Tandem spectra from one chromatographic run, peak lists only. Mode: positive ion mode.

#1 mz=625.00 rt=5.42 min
518.8589 : 14
494.7709 : 31
494.2703 : 67
363.1425 : 28
349.1985 : 14
279.0945 : 48
258.1686 : 17
257.1659 : 100
201.0471 : 38
175.0875 : 59
160.0634 : 60
149.0244 : 18
97.9690 : 18
84.9602 : 74

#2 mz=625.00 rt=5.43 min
604.8972 : 18
533.1669 : 16
495.2726 : 16
494.7725 : 42
494.2706 : 100
363.1427 : 36
279.0950 : 47
257.1655 : 62
201.0476 : 40
175.0867 : 31
160.0637 : 37
149.0242 : 18
97.9691 : 19
84.9603 : 67

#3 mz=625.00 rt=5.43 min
604.8966 : 19
533.1727 : 22
495.2728 : 17
494.7707 : 41
494.2709 : 100
363.1432 : 32
279.0944 : 36
257.1659 : 32
201.0468 : 39
175.0876 : 19
160.0643 : 20
149.0246 : 17
97.9695 : 21
84.9600 : 66

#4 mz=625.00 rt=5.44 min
604.8967 : 28
533.1697 : 26
494.7724 : 45
494.2702 : 100
375.2345 : 22
363.1436 : 31
349.1996 : 19
279.0933 : 56
257.1662 : 23
247.2160 : 20
201.0468 : 51
149.0242 : 22
97.9691 : 26
84.9605 : 92

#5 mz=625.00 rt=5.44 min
605.3974 : 21
604.8955 : 32
533.1705 : 30
494.7716 : 26
494.2695 : 57
375.2339 : 22
363.1416 : 24
349.1989 : 18
279.0937 : 55
247.2174 : 30
201.0471 : 46
149.0233 : 18
97.9687 : 26
84.9601 : 100

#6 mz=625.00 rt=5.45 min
605.3973 : 23
604.8965 : 32
533.1691 : 22
494.2704 : 31
375.2361 : 25
363.1432 : 26
349.2000 : 19
301.0760 : 21
279.0947 : 65
247.2175 : 31
238.1597 : 19
201.0472 : 56
97.9690 : 29
84.9601 : 100

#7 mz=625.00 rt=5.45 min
605.3990 : 26
604.8981 : 34
518.8601 : 20
375.2360 : 22
363.1426 : 30
349.1978 : 21
279.0946 : 60
247.2191 : 30
240.1758 : 23
238.1604 : 21
201.0477 : 59
114.0924 : 20
97.9690 : 30
84.9600 : 100

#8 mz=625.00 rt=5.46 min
605.3979 : 23
604.8969 : 33
518.8624 : 19
375.2365 : 26
369.1685 : 20
363.1432 : 41
349.2002 : 20
279.0941 : 49
247.2183 : 19
240.1749 : 19
201.0472 : 49
114.0916 : 20
97.9695 : 28
84.9601 : 100

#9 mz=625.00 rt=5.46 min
605.3983 : 27
604.8975 : 36
375.2364 : 33
369.1674 : 23
363.1425 : 51
301.0749 : 19
279.0943 : 60
240.1751 : 19
238.1602 : 20
201.0478 : 57
140.0686 : 20
114.0920 : 20
97.9690 : 29
84.9600 : 100

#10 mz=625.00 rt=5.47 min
605.3986 : 20
604.8972 : 33
518.8615 : 20
375.2362 : 28
369.1683 : 26
367.2099 : 20
363.1427 : 60
301.0768 : 21
279.0943 : 56
238.1609 : 18
207.0659 : 19
201.0476 : 56
97.9691 : 28
84.9600 : 100

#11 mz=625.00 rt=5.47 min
605.3991 : 21
604.8995 : 32
375.2361 : 34
369.1687 : 24
367.2098 : 21
363.1434 : 88
296.2022 : 26
279.0948 : 69
265.1090 : 20
201.0478 : 66
114.0921 : 21
97.9693 : 29
91.0546 : 21
84.9604 : 100

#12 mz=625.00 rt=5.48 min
605.4006 : 18
604.8959 : 23
375.2365 : 27
363.1426 : 77
349.1980 : 20
297.2044 : 22
296.2012 : 100
279.0935 : 52
201.0473 : 49
140.0693 : 20
114.0917 : 20
97.9693 : 26
91.0550 : 19
84.9603 : 90

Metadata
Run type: pooled QC
Method: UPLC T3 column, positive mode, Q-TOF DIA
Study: CoverCrop RootExudates LCMS/MS DIA
Accession: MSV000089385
